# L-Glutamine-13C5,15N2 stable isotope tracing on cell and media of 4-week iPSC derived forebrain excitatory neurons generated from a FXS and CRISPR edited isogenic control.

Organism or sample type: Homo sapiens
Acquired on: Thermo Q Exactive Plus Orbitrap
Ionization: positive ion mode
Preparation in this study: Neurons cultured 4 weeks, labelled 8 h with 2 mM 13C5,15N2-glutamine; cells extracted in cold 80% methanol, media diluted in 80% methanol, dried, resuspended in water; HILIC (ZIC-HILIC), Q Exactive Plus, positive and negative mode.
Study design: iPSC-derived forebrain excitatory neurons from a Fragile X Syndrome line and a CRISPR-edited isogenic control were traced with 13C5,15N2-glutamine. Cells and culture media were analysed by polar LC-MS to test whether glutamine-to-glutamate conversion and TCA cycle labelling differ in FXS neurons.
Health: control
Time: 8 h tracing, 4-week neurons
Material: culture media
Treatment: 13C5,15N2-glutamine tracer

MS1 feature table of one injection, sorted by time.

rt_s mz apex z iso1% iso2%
783 295.078 5.0e4 - - -
783 164.113 4.8e4 - - -
783 212.128 3.8e4 - - -
785 238.115 9.7e4 - - -
785 175.132 7.7e4 - - -
785 186.197 5.2e4 - - -
785 144.077 5.1e4 - - -
785 122.060 5.0e4 - - -
785 259.075 4.8e4 - - -
785 198.149 3.8e4 - - -
786 157.109 6.9e4 - - -
786 179.092 6.7e4 - - -
786 114.104 6.4e4 - - -
786 317.047 5.3e4 - - -
786 313.176 4.9e4 - - -
786 225.129 4.3e4 - - -
786 254.092 4.2e4 - - -
786 392.227 4.0e4 - - -
786 186.149 3.6e4 - - -
788 241.065 5.5e4 - - -
788 119.090 4.4e4 - - -
789 70.066 4.0e5 1 11 -
789 230.125 5.4e4 - - -
789 186.124 5.4e4 - - -
789 238.180 4.6e4 - - -
789 140.021 4.1e4 - - -
791 201.160 5.4e4 - - -
791 272.186 5.0e4 - - -
791 230.175 4.5e4 - - -
791 209.165 3.8e4 - - -
791 127.062 3.7e4 - - -
791 340.268 3.7e4 - - -
791 168.113 3.7e4 - - -
792 150.055 4.2e4 - - -
792 127.123 3.9e4 - - -
792 185.165 3.7e4 - - -
792 190.144 3.7e4 - - -
794 303.921 5.5e4 - - -
794 195.113 4.8e4 - - -
794 107.086 4.5e4 - - -
794 108.056 4.4e4 - - -
794 240.143 3.6e4 - - -
794 139.098 3.6e4 - - -
795 135.117 4.3e4 - - -
795 198.128 4.2e4 - - -
796 183.102 5.0e4 - - -
796 108.045 4.3e4 - - -
798 388.181 4.2e4 - - -
798 105.070 3.6e4 - - -
798 96.958 3.4e4 - - -
799 292.142 6.8e4 - - -
799 198.149 4.1e4 - - -
801 130.050 3.8e4 - - -
802 234.149 4.0e4 - - -
802 212.085 3.9e4 - - -
802 113.091 3.9e4 - - -
802 167.154 3.6e4 - - -
802 310.216 3.4e4 - - -
802 224.165 3.3e4 - - -
802 429.279 3.1e4 - - -
804 213.094 4.6e4 - - -
804 161.999 4.1e4 - - -
804 314.269 4.1e4 - - -
804 200.237 3.6e4 - - -
805 242.999 7.4e4 - - -
805 206.190 3.8e4 - - -
805 174.149 3.6e4 - - -
805 242.175 2.9e4 - - -
807 252.163 5.7e4 - - -
807 191.180 4.5e4 - - -
807 205.004 4.3e4 - - -
807 121.101 3.8e4 - - -
808 173.092 4.2e4 - - -
808 126.078 3.9e4 - - -
808 261.952 3.2e4 - - -
808 126.075 3.0e4 - - -
810 117.091 4.9e4 - - -
811 195.138 4.2e4 - - -
811 238.898 3.8e4 - - -
812 76.040 4.3e4 - - -
814 130.050 4.2e4 - - -
814 121.076 4.0e4 - - -
814 226.180 3.9e4 - - -
814 136.112 3.3e4 - - -
814 141.091 3.3e4 - - -
815 201.973 1.4e5 - - -
815 208.170 6.0e4 - - -
815 105.074 4.1e4 - - -
815 107.086 3.1e4 - - -
815 168.069 2.7e4 - - -
817 223.955 1.6e5 - - -
817 180.904 1.1e5 - - -
817 215.158 4.8e4 - - -
817 429.279 3.8e4 - - -
818 220.925 2.1e5 - - -
818 181.122 4.0e4 - - -
818 388.181 3.4e4 - - -
818 212.128 3.4e4 - - -
818 201.123 2.8e4 - - -
820 132.150 3.3e4 - - -
